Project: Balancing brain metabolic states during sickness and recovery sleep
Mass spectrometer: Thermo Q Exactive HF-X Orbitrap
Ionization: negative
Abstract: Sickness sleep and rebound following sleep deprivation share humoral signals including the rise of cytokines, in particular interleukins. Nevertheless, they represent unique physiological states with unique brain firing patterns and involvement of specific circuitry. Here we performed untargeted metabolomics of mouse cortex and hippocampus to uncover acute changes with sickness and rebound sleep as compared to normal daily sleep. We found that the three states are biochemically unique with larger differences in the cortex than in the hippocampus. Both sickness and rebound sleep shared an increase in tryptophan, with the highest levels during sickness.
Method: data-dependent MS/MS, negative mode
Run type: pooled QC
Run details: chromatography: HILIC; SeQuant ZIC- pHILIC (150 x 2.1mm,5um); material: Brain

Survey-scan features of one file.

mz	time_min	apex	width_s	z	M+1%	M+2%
86.975	17.12	7.1e6	13	-	-	-
91.022	17.15	7.1e6	20	-	-	-
157.123	17.15	5.0e6	4	-	-	-
548.866	17.15	1.7e6	107	-	-	-
116.928	17.16	6.4e6	5	-	-	-
174.952	17.18	9.2e5	27	-	-	-
121.029	17.19	4.9e6	4	-	-	-
89.024	17.19	1.7e6	3	-	-	-
179.056	17.19	9.4e5	26	-	-	-
116.928	17.21	6.6e6	24	-	-	-
84.009	17.21	1.9e6	4	-	-	-
102.056	17.21	7.8e5	39	-	-	-
86.975	17.22	7.0e6	3	-	-	-
219.175	17.22	4.1e6	19	-	-	-
196.938	17.22	3.0e6	19	-	-	-
212.912	17.22	1.4e6	3	-	-	-
121.029	17.27	4.8e6	7	-	-	-
78.959	17.27	3.1e6	15	-	-	-
84.009	17.27	1.9e6	3	-	-	-
93.001	17.27	1.3e6	11	-	-	-
174.953	17.27	9.3e5	15	-	-	-
166.994	17.31	1.8e6	8	-	-	-
128.035	17.32	5.7e6	11	-	-	-
96.969	17.32	2.2e6	7	-	-	-
89.024	17.32	2.0e6	14	-	-	-
174.952	17.32	8.5e5	3	-	-	-
73.029	17.34	3.0e6	24	-	-	-
112.052	17.34	3.0e6	6	-	-	-
134.047	17.34	1.5e6	9	-	-	-
116.928	17.35	6.4e6	9	-	-	-
138.019	17.35	4.4e6	38	-	-	-
87.045	17.35	4.1e6	49	-	-	-
129.092	17.35	3.0e6	16	-	-	-
176.961	17.35	1.4e6	32	-	-	-
115.040	17.35	1.1e6	36	-	-	-
93.034	17.36	5.3e6	11	-	-	-
157.123	17.36	5.3e6	20	-	-	-
174.937	17.36	7.3e5	14	-	-	-
115.076	17.38	5.6e6	8	-	-	-
84.009	17.38	2.1e6	17	-	-	-
117.929	17.38	7.9e5	130	-	-	-
93.001	17.39	1.3e6	4	-	-	-
166.994	17.41	1.9e6	8	1	4	-
101.024	17.41	8.2e5	105	-	-	-
112.051	17.44	2.9e6	6	-	-	-
174.953	17.44	7.4e5	9	-	-	-
128.035	17.46	5.4e6	8	-	-	-
85.029	17.46	9.1e5	25	-	-	-
115.076	17.48	5.7e6	5	-	-	-
93.034	17.48	5.6e6	10	-	-	-
94.981	17.48	5.1e6	30	-	-	-
87.045	17.48	4.1e6	12	-	-	-
143.108	17.48	3.9e6	10	-	-	-
73.029	17.48	2.8e6	8	-	-	-
174.938	17.48	7.2e5	6	-	-	-
112.985	17.48	6.7e5	20	-	-	-
219.175	17.49	4.2e6	8	-	-	-
89.024	17.49	1.7e6	5	-	-	-
94.990	17.51	2.4e6	20	-	-	-
275.882	17.51	9.2e5	145	-	-	-
174.937	17.52	6.8e5	3	-	-	-
112.985	17.53	6.9e5	73	-	-	-
94.990	17.55	2.4e6	4	-	-	-
89.024	17.56	1.7e6	6	-	-	-
93.001	17.56	1.3e6	18	-	-	-
115.076	17.58	5.9e6	12	-	-	-
174.961	17.58	7.3e5	18	-	-	-
174.975	17.58	7.0e5	9	-	-	-
174.937	17.61	6.4e5	4	-	-	-
86.975	17.62	7.0e6	21	-	-	-
96.969	17.62	2.1e6	10	-	-	-
171.139	17.62	2.1e6	72	-	-	-
143.108	17.63	4.0e6	8	-	-	-
157.123	17.65	5.2e6	4	-	-	-
219.175	17.66	4.0e6	7	-	-	-
78.959	17.66	3.0e6	20	-	-	-
84.009	17.68	2.1e6	5	-	-	-
256.871	17.68	5.7e5	145	-	-	-
116.928	17.72	6.5e6	9	-	-	-
87.045	17.73	4.1e6	11	-	-	-
89.024	17.73	1.8e6	15	-	-	-
219.175	17.75	4.0e6	7	-	-	-
121.029	17.76	4.8e6	11	-	-	-
112.051	17.76	2.7e6	4	-	-	-
84.009	17.76	1.9e6	3	-	-	-
174.938	17.76	7.1e5	5	-	-	-
138.020	17.78	4.3e6	9	-	-	-
174.976	17.79	6.7e5	5	-	-	-
94.981	17.80	5.0e6	4	-	-	-
526.884	17.82	4.2e6	136	-	-	-
94.990	17.82	2.4e6	9	-	-	-
96.970	17.82	2.1e6	17	-	-	-
166.994	17.82	1.9e6	11	1	4	-
174.952	17.82	9.1e5	21	-	-	-
128.035	17.83	6.1e6	15	-	-	-
157.123	17.83	5.4e6	21	-	-	-
121.029	17.83	4.9e6	9	-	-	-
101.061	17.83	4.7e6	17	-	-	-
219.175	17.83	4.2e6	8	-	-	-
87.045	17.83	4.0e6	21	-	-	-
143.108	17.83	4.0e6	4	-	-	-
102.056	17.83	8.0e5	20	1	6	-
702.849	17.83	7.6e5	121	-	-	-
94.981	17.85	4.7e6	5	-	-	-
78.959	17.86	3.0e6	18	-	-	-
112.052	17.88	2.7e6	19	-	-	-
115.076	17.89	5.7e6	16	-	-	-
94.981	17.89	5.1e6	8	-	-	-
174.937	17.89	6.3e5	8	-	-	-
174.961	17.90	7.7e5	68	-	-	-
129.092	17.92	2.7e6	12	-	-	-
93.001	17.95	1.3e6	9	-	-	-
174.975	17.95	6.7e5	7	-	-	-
86.975	17.96	6.6e6	4	1	2	-
116.928	17.96	6.3e6	9	-	-	-
128.035	17.96	5.5e6	7	-	-	-
93.034	17.96	5.2e6	3	-	-	-
219.175	17.96	4.0e6	4	-	-	-
96.969	17.98	2.1e6	10	-	-	-
214.937	17.98	1.1e6	37	-	-	-
91.022	17.99	7.1e6	8	-	-	-
84.009	17.99	2.0e6	16	-	-	-
176.961	17.99	1.3e6	20	-	-	-
174.937	18.00	6.4e5	3	-	-	-
179.056	18.02	9.8e5	35	-	-	-
115.040	18.03	1.0e6	15	-	-	-
86.975	18.05	6.1e6	6	-	-	-
166.994	18.05	1.8e6	23	-	-	-
78.959	18.06	3.0e6	16	-	-	-
91.022	18.08	7.1e6	7	-	-	-
93.034	18.08	5.3e6	6	-	-	-
94.990	18.08	2.2e6	8	-	-	-
219.175	18.09	4.0e6	7	-	-	-
179.056	18.10	1.0e6	3	-	-	-
94.993	18.10	5.5e5	5	-	-	-
86.975	18.12	6.9e6	14	-	-	-
94.981	18.15	5.1e6	6	-	-	-
101.061	18.15	4.8e6	26	-	-	-
138.020	18.15	4.4e6	7	-	-	-
96.969	18.15	2.1e6	5	-	-	-
93.001	18.15	1.3e6	12	-	-	-
179.056	18.15	1.1e6	6	-	-	-
174.938	18.15	6.8e5	26	-	-	-
121.029	18.16	4.7e6	6	-	-	-
174.952	18.16	7.6e5	14	-	-	-
219.175	18.18	4.0e6	7	-	-	-
143.108	18.18	3.8e6	5	-	-	-
85.029	18.18	8.3e5	14	-	-	-
84.009	18.19	2.2e6	9	-	-	-
128.035	18.21	6.2e6	7	-	-	-
174.975	18.21	7.1e5	14	-	-	-
157.123	18.22	5.2e6	19	-	-	-
143.108	18.22	4.0e6	14	-	-	-
116.928	18.23	6.1e6	8	-	-	-
93.034	18.23	5.4e6	10	-	-	-
392.877	18.23	5.8e5	142	-	-	-
219.175	18.25	4.0e6	4	-	-	-
129.092	18.25	2.8e6	20	-	-	-
94.990	18.25	2.2e6	14	-	-	-
179.056	18.25	1.2e6	3	-	-	-
128.035	18.27	6.7e6	4	-	-	-
89.024	18.29	1.9e6	35	-	-	-
84.009	18.30	2.1e6	7	-	-	-
93.001	18.32	1.2e6	9	-	-	-
86.975	18.35	6.7e6	13	-	-	-
219.175	18.35	4.0e6	9	-	-	-
96.969	18.38	2.1e6	12	-	-	-
85.029	18.38	8.7e5	8	-	-	-
128.035	18.39	7.1e6	7	-	-	-
174.976	18.39	5.5e5	11	-	-	-
116.928	18.40	5.9e6	3	-	-	-
115.076	18.42	5.6e6	13	-	-	-
78.959	18.42	2.7e6	8	-	-	-
94.990	18.42	2.3e6	7	-	-	-
157.123	18.43	4.7e6	3	-	-	-
174.953	18.43	7.3e5	3	-	-	-
174.952	18.43	7.2e5	12	-	-	-
174.975	18.43	6.1e5	5	-	-	-
726.793	18.43	5.7e5	121	-	-	-
91.022	18.45	7.1e6	5	-	-	-
86.975	18.45	6.3e6	5	-	-	-
93.034	18.45	5.3e6	7	-	-	-
138.019	18.45	4.1e6	27	-	-	-
94.993	18.45	6.1e5	5	-	-	-
128.035	18.46	7.1e6	3	-	-	-
94.993	18.47	7.0e5	8	-	-	-
179.056	18.49	1.5e6	14	-	-	-
174.041	18.50	2.9e6	47	1	8	-
85.029	18.50	8.4e5	17	-	-	-
174.938	18.52	6.2e5	8	-	-	-
157.123	18.53	5.3e6	7	-	-	-
94.980	18.53	4.8e6	5	-	-	-
93.001	18.53	1.3e6	17	-	-	-
219.175	18.55	3.9e6	11	-	-	-
166.994	18.55	1.7e6	17	-	-	-
134.047	18.55	1.6e6	76	-	-	-
86.975	18.56	6.3e6	4	-	-	-
93.034	18.56	5.1e6	4	-	-	-
112.051	18.56	2.9e6	24	-	-	-
179.056	18.56	1.5e6	4	-	-	-
